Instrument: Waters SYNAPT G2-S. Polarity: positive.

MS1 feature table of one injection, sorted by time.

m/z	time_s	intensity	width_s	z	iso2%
302.078	497	3.9e2	32	-	-
319.220	497	3.0e2	28	-	-
243.136	501	3.1e3	16	-	-
133.064	501	9.5e2	125	1	-
194.118	501	8.1e2	36	-	-
329.207	501	5.1e2	36	-	-
350.255	501	3.3e2	28	-	-
167.987	501	2.5e2	28	-	-
287.197	505	1.4e3	12	-	-
235.169	505	1.2e3	20	-	-
291.195	505	5.4e2	35	-	-
339.157	505	3.6e2	48	-	-
263.198	509	1.8e3	20	-	-
293.209	509	8.3e2	60	-	-
267.158	509	3.6e2	35	-	-
280.098	509	2.4e2	64	-	-
162.101	509	2.2e2	23	-	-
310.203	509	2.1e2	28	-	-
240.232	509	1.8e2	36	-	-
478.279	513	1.1e3	28	-	-
105.034	513	6.9e2	25	-	-
441.226	513	4.4e2	33	-	-
221.153	513	3.5e2	40	-	-
399.251	518	1.9e3	23	-	-
311.199	518	5.6e2	20	-	-
132.056	518	2.7e2	60	-	-
317.209	521	2.9e3	20	-	-
517.333	521	1.6e3	16	-	-
561.361	521	1.2e3	16	-	-
271.152	521	1.2e3	20	-	-
605.387	521	9.6e2	20	-	-
508.384	521	6.2e2	28	-	-
581.331	521	5.8e2	36	-	-
275.198	521	2.4e2	36	-	-
114.092	521	1.7e2	32	-	-
279.193	525	3.0e3	15	-	-
149.024	525	2.3e3	15	-	-
277.214	525	1.9e3	20	-	-
317.116	525	1.7e3	15	-	-
245.079	525	5.5e2	41	-	-
351.153	525	3.9e2	16	-	-
156.042	525	3.6e2	137	-	-
300.885	529	4.4e2	76	-	-
322.868	529	3.7e2	65	-	-
172.153	529	2.0e2	28	-	-
149.096	529	2.0e2	32	-	-
295.187	533	3.3e3	20	-	-
504.824	533	2.6e3	12	-	-
349.234	533	1.1e3	25	-	-
526.835	533	1.0e3	17	-	-
305.156	533	3.5e2	36	-	-
174.091	533	3.4e2	28	-	-
283.225	538	3.3e3	17	1	-
228.233	538	3.3e3	17	-	-
419.250	538	2.0e3	20	-	-
327.250	538	1.7e3	17	-	-
345.238	538	1.1e3	17	-	-
226.159	538	5.1e2	52	-	-
291.229	541	1.7e3	32	1	-
550.430	541	1.1e3	32	-	-
329.189	541	8.4e2	28	-	-
482.313	541	5.2e2	15	-	-
152.023	541	4.5e2	52	-	-
363.250	546	2.0e3	15	-	-
236.167	546	8.2e2	105	-	-
164.930	546	6.2e2	65	-	-
427.208	546	4.1e2	28	-	-
438.784	546	3.5e2	20	-	-
186.912	546	2.6e2	36	-	-
315.229	549	1.0e3	17	-	-
575.412	549	6.2e2	44	-	-
242.848	549	6.1e2	80	-	-
307.225	549	4.8e2	49	-	-
622.470	549	3.5e2	23	-	-
104.071	549	2.9e2	144	-	-
181.094	549	2.1e2	43	-	-
228.233	553	2.5e3	15	-	-
305.245	553	1.6e3	23	1	-
443.333	553	1.4e3	35	-	-
399.212	553	9.2e2	23	-	-
677.478	553	8.7e2	20	-	-
321.240	553	8.6e2	53	-	-
220.111	553	6.1e2	64	-	-
167.080	553	4.3e2	84	-	-
182.058	553	4.2e2	88	-	-
303.229	553	2.4e2	25	-	-
191.104	553	2.3e2	52	-	-
184.889	558	2.8e3	89	-	-
517.369	558	1.9e3	16	-	-
374.301	558	1.6e3	20	-	-
589.429	558	8.4e2	16	-	-
282.222	558	8.2e2	81	-	-
247.166	558	7.0e2	28	-	-
327.253	558	5.7e2	35	-	-
151.098	558	4.9e2	32	-	-
350.257	558	4.7e2	40	-	-
294.939	558	4.4e2	92	-	-
193.131	558	4.2e2	96	-	-
234.982	558	3.4e2	75	-	-
236.998	558	2.2e2	65	-	-
259.095	558	2.1e2	56	-	-
447.902	558	1.9e2	52	-	-
187.127	561	1.1e3	132	-	-
333.275	561	1.1e3	20	-	-
199.181	561	1.0e3	107	-	-
136.049	561	8.0e2	112	-	-
230.248	561	6.7e2	76	-	-
185.889	561	5.4e2	60	-	-
335.217	561	5.1e2	36	-	-
350.252	561	4.6e2	73	-	-
158.030	561	4.4e2	72	-	-
200.863	561	3.9e2	80	-	-
251.128	561	3.8e2	48	-	-
310.833	561	3.4e2	64	-	-
388.851	561	2.7e2	53	-	-
702.861	561	2.7e2	146	-	-
182.080	561	2.7e2	92	-	-
214.056	561	2.5e2	23	-	-
200.237	561	2.3e2	68	-	-
166.084	566	2.1e3	107	-	-
114.066	566	1.8e3	71	-	-
171.149	566	1.6e3	148	-	-
360.244	566	1.3e3	100	-	-
352.897	566	8.7e2	159	-	-
233.078	566	7.0e2	72	-	-
319.261	566	5.9e2	28	-	-
375.214	566	4.6e2	112	-	-
128.954	566	4.3e2	97	-	-
125.070	566	4.2e2	56	-	-
155.155	566	3.8e2	48	-	-
164.118	566	3.7e2	68	-	-
291.157	566	3.5e2	136	-	-
160.096	566	3.5e2	41	-	-
189.050	566	3.4e2	48	-	-
524.824	566	3.2e2	56	-	-
359.203	566	3.1e2	103	-	-
221.076	566	2.8e2	45	-	-
422.880	566	2.6e2	20	-	-
275.162	566	2.6e2	56	-	-
208.114	566	2.6e2	20	-	-
436.861	566	2.5e2	28	-	-
277.105	566	2.1e2	158	-	-
373.233	569	1.8e3	21	-	-
399.307	569	1.6e3	31	-	-
427.245	569	1.3e3	16	-	-
327.228	569	1.3e3	20	-	-
144.982	569	1.1e3	87	-	-
171.100	569	1.1e3	71	-	-
105.954	569	8.6e2	76	-	-
315.179	569	8.0e2	111	-	-
293.172	569	6.7e2	56	-	-
320.863	569	6.5e2	76	-	-
109.076	569	5.3e2	69	-	-
388.848	569	4.7e2	44	-	-
317.208	569	4.3e2	31	-	-
371.253	569	4.3e2	16	-	-
141.067	569	4.0e2	124	-	-
368.422	569	3.8e2	28	-	-
174.939	569	3.3e2	111	-	-
338.107	569	2.9e2	111	-	-
100.076	569	2.9e2	61	-	-
247.093	569	2.8e2	36	-	-
268.851	569	2.7e2	88	-	-
333.151	569	2.7e2	24	-	-
361.146	569	2.3e2	98	-	-
760.820	569	2.2e2	36	-	-
487.358	574	2.0e3	20	-	-
531.385	574	1.8e3	12	-	-
179.064	574	1.2e3	158	-	-
256.263	574	8.9e2	20	-	-
245.100	574	8.8e2	139	-	-
224.030	574	8.5e2	72	-	-
137.107	574	7.4e2	236	-	-
420.884	574	6.5e2	92	-	-
339.249	574	6.1e2	24	-	-
106.951	574	5.1e2	83	-	-
365.105	574	5.0e2	43	-	-
146.981	574	4.8e2	103	-	-
137.071	574	4.8e2	56	-	-
178.123	574	4.4e2	64	-	-
383.274	574	4.1e2	24	-	-
136.022	574	3.9e2	68	-	-
624.845	574	3.7e2	83	-	-
153.065	574	3.4e2	88	-	-
199.094	574	3.1e2	41	-	-
444.336	574	3.0e2	28	-	-
135.091	574	2.3e2	72	-	-
301.075	577	1.3e3	223	1	-
261.131	577	1.1e3	269	-	-
207.110	577	9.6e2	175	-	-
376.318	577	8.4e2	15	-	-
252.876	577	7.0e2	103	-	-
335.254	577	6.5e2	20	-	-
282.279	577	6.5e2	20	-	-
255.121	577	4.9e2	96	-	-
221.163	577	4.6e2	77	-	-
245.136	577	4.5e2	48	-	-
261.146	577	4.4e2	135	-	-
163.123	577	2.9e2	33	-	-
121.040	577	2.8e2	144	-	-
